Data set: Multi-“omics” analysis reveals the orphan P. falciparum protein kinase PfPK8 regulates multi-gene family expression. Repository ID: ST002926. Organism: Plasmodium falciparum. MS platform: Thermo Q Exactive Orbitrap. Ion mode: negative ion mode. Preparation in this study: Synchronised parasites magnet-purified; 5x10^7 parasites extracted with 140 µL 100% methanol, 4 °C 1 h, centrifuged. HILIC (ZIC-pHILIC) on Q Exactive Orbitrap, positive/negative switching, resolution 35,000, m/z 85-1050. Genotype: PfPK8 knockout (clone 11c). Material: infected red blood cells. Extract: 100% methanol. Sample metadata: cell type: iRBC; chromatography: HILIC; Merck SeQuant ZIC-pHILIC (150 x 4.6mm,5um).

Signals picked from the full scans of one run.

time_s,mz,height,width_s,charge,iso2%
1576,601.806,4.1e5,13,-,-
1576,983.671,3.9e5,16,-,-
1576,334.853,3.8e5,15,-,-
1576,950.689,3.2e5,6,-,-
1576,111.020,3.1e5,163,-,-
1576,560.818,2.4e5,8,-,-
1576,184.950,2.1e5,22,-,-
1576,769.770,1.2e5,6,-,-
1576,140.991,1.1e5,12,-,-
1577,206.929,1.4e5,6,-,-
1578,100.993,4.5e5,10,-,-
1578,122.983,1.9e5,7,-,-
1578,269.928,1.5e5,16,-,-
1578,825.227,1.4e5,20,-,-
1578,817.398,7.0e4,13,-,-
1579,100.980,4.0e5,9,-,-
1579,162.949,1.4e5,7,-,-
1579,202.952,1.4e5,17,-,-
1580,163.964,1.9e5,8,-,-
1580,838.055,1.7e5,14,-,-
1580,1003.670,1.4e5,8,-,-
1580,895.367,1.3e5,7,-,-
1580,655.790,5.5e4,9,-,-
1580,154.994,5.1e4,7,-,-
1581,719.095,6.8e4,6,-,-
1583,112.979,1.8e5,6,-,-
1583,112.995,1.6e5,6,-,-
1583,180.958,1.0e5,20,-,-
1583,648.118,8.0e4,3,-,-
1583,944.023,6.9e4,7,-,-
1584,537.832,7.3e4,7,-,-
1584,992.683,6.5e4,8,-,-
1584,1089.635,6.0e4,5,-,-
1584,1049.986,4.8e4,5,-,-
1585,156.943,1.0e5,19,-,-
1586,112.994,2.3e5,7,-,-
1586,94.980,8.9e4,6,-,-
1586,746.749,5.3e4,9,-,-
1587,96.970,1.4e5,25,-,-
1588,442.852,6.6e4,8,-,-
